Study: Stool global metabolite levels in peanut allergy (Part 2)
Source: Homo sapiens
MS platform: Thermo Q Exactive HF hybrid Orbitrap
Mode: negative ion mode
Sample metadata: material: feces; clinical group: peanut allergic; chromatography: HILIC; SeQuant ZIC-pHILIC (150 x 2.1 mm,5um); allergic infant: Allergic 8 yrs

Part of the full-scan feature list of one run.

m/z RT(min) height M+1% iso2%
137.024 3.67 1.1e5 - -
491.263 3.67 7.6e4 - -
160.040 3.67 6.1e4 - -
201.076 3.67 5.2e4 - -
143.107 3.70 1.6e5 - -
197.968 3.70 1.6e5 - -
130.086 3.70 1.1e5 - -
254.152 3.70 1.1e5 - -
247.112 3.70 8.6e4 - -
254.103 3.70 8.6e4 - -
138.055 3.70 7.7e4 - -
116.071 3.70 6.1e4 - -
103.998 3.70 5.1e4 - -
329.103 3.72 1.8e5 - -
173.101 3.72 1.3e5 - -
147.044 3.72 7.3e4 - -
147.027 3.72 7.0e4 - -
208.061 3.72 6.3e4 - -
179.070 3.72 4.6e4 - -
128.034 3.72 4.4e4 - -
131.043 3.74 1.7e5 - -
127.049 3.74 1.2e5 - -
231.549 3.74 5.9e4 - -
167.034 3.74 4.6e4 - -
91.039 3.74 4.4e4 - -
196.061 3.76 1.9e5 - -
187.061 3.76 1.7e5 - -
147.011 3.76 1.3e5 - -
130.058 3.76 1.2e5 - -
415.187 3.76 9.6e4 - -
216.124 3.76 7.4e4 - -
202.029 3.76 7.1e4 - -
132.045 3.76 7.1e4 - -
185.055 3.76 6.5e4 - -
213.055 3.76 5.2e4 - -
233.093 3.76 4.5e4 - -
128.083 3.79 1.5e5 - -
299.150 3.79 1.3e5 - -
179.038 3.79 1.2e5 - -
346.231 3.79 9.2e4 - -
237.113 3.79 5.5e4 - -
229.050 3.79 4.9e4 - -
127.101 3.81 1.1e5 - -
165.093 3.81 6.8e4 - -
147.045 3.81 6.6e4 - -
122.032 3.81 5.2e4 - -
101.078 3.83 3.0e5 - -
131.044 3.83 9.7e4 - -
235.061 3.83 9.3e4 - -
130.087 3.83 8.1e4 - -
216.143 3.83 6.1e4 - -
453.322 3.83 5.3e4 - -
236.056 3.83 5.0e4 - -
98.024 3.83 4.4e4 - -
269.045 3.85 1.7e5 - -
176.071 3.85 9.2e4 - -
172.612 3.85 8.4e4 - -
151.039 3.85 8.3e4 - -
164.020 3.85 6.6e4 - -
162.055 3.85 4.9e4 - -
125.060 3.85 4.5e4 - -
123.901 3.87 7.5e4 - -
173.081 3.87 7.0e4 - -
199.170 3.87 6.6e4 - -
114.935 3.87 5.7e4 - -
253.050 3.89 1.0e5 - -
173.101 3.89 9.4e4 - -
131.098 3.89 9.2e4 - -
128.083 3.89 8.4e4 - -
208.061 3.89 7.3e4 - -
343.198 3.89 6.0e4 - -
127.102 3.89 5.6e4 - -
234.081 3.92 5.7e4 - -
106.040 3.92 5.2e4 - -
248.056 3.92 4.4e4 - -
128.079 3.94 2.5e5 - -
150.097 3.94 9.0e4 - -
171.138 3.94 7.5e4 - -
317.139 3.94 5.1e4 - -
181.991 3.94 4.9e4 - -
93.000 3.94 4.7e4 - -
186.113 3.94 4.5e4 - -
192.066 3.94 4.4e4 - -
150.056 3.94 4.4e4 - -
166.957 3.96 5.4e4 - -
114.935 3.96 4.9e4 - -
166.978 3.96 4.6e4 - -
269.067 3.99 8.0e4 - -
171.066 3.99 5.0e4 - -
180.015 4.01 7.4e4 - -
174.985 4.01 6.5e4 - -
130.087 4.01 6.0e4 - -
298.133 4.01 4.7e4 56 -
319.082 4.03 1.8e5 22 -
246.991 4.03 7.7e4 - -
274.039 4.03 5.4e4 - -
194.082 4.03 4.6e4 - -
246.118 4.05 1.0e5 30 -
151.039 4.05 1.0e5 - -
247.028 4.05 6.4e4 - -
171.102 4.05 6.3e4 - -
172.612 4.05 6.1e4 - -
100.819 4.05 5.4e4 - -
101.301 4.05 4.6e4 - -
303.181 4.07 7.2e4 - -
138.019 4.07 6.9e4 - -
92.020 4.07 6.8e4 - -
74.990 4.07 6.7e4 - -
147.065 4.07 5.4e4 - -
123.901 4.07 5.4e4 - -
98.966 4.07 4.7e4 - -
194.049 4.10 1.9e5 - -
96.969 4.10 1.2e5 - -
170.975 4.10 4.6e4 - -
103.998 4.12 4.7e4 - -
371.077 4.14 1.9e5 23 -
236.025 4.14 9.4e4 - -
191.057 4.14 8.3e4 - -
395.007 4.14 6.9e4 - -
92.057 4.14 6.0e4 - -
167.034 4.14 5.7e4 - -
98.024 4.14 5.4e4 - -
187.061 4.14 4.9e4 - -
147.066 4.16 6.6e4 - -
116.043 4.16 6.4e4 - -
130.086 4.16 6.0e4 - -
126.001 4.18 6.6e4 - -
101.049 4.18 5.4e4 - -
133.032 4.20 1.9e5 - -
132.048 4.20 5.4e4 - -
114.935 4.22 8.3e4 - -
303.087 4.22 6.7e4 - -
116.934 4.22 5.9e4 - -
189.032 4.22 4.8e4 - -
122.967 4.22 4.6e4 - -
87.044 4.24 7.7e4 - -
128.079 4.24 6.1e4 - -
167.071 4.27 8.4e4 - -
106.040 4.27 5.4e4 - -
125.035 4.27 5.4e4 - -
116.071 4.27 5.0e4 - -
150.030 4.29 6.5e4 - -
180.015 4.31 2.2e5 - -
150.001 4.31 7.7e4 - -
166.957 4.31 6.7e4 - -
273.077 4.31 5.4e4 - -
177.019 4.31 4.7e4 - -
176.071 4.33 8.4e4 - -
397.004 4.33 6.5e4 - -
126.001 4.33 6.3e4 - -
146.024 4.33 5.8e4 - -
98.024 4.33 5.4e4 - -
166.054 4.35 2.7e5 - -
138.019 4.35 1.6e5 - -
151.023 4.35 5.4e4 - -
460.000 4.35 4.6e4 - -
143.107 4.37 1.3e5 - -
109.029 4.37 5.4e4 - -
177.019 4.39 4.7e4 - -
130.087 4.41 6.0e4 - -
98.024 4.41 4.5e4 - -
249.007 4.41 4.5e4 - -
85.028 4.43 5.6e4 - -
243.617 4.43 5.3e4 - -
196.010 4.43 5.2e4 - -
183.029 4.43 5.1e4 - -
228.009 4.43 4.8e4 - -
100.819 4.43 4.7e4 - -
117.078 4.43 4.4e4 - -
96.969 4.45 1.1e5 - -
182.045 4.45 5.3e4 - -
160.040 4.47 2.1e5 - -
286.177 4.47 9.9e4 - -
150.001 4.47 5.0e4 - -
91.039 4.47 4.5e4 - -
275.093 4.49 1.4e5 15 -
162.902 4.49 1.4e5 - -
164.899 4.49 9.0e4 - -
151.023 4.49 8.7e4 - -
206.082 4.49 8.2e4 - -
179.071 4.49 5.5e4 - -
192.981 4.49 5.4e4 - -
189.030 4.49 5.1e4 - -
144.045 4.49 4.9e4 - -
315.124 4.52 1.8e5 - -
241.119 4.52 1.6e5 - -
150.030 4.52 9.8e4 - -
128.083 4.52 9.3e4 - -
236.093 4.52 9.2e4 - -
90.970 4.54 9.6e4 - -
351.181 4.54 7.4e4 - -
259.130 4.54 4.8e4 - -
164.899 4.54 4.8e4 - -
138.019 4.56 1.5e5 - -
115.076 4.56 9.4e4 - -
106.040 4.56 7.7e4 - -
101.078 4.58 2.6e5 - -
107.933 4.58 6.0e4 - -
235.170 4.58 5.1e4 - -
144.045 4.58 4.5e4 - -
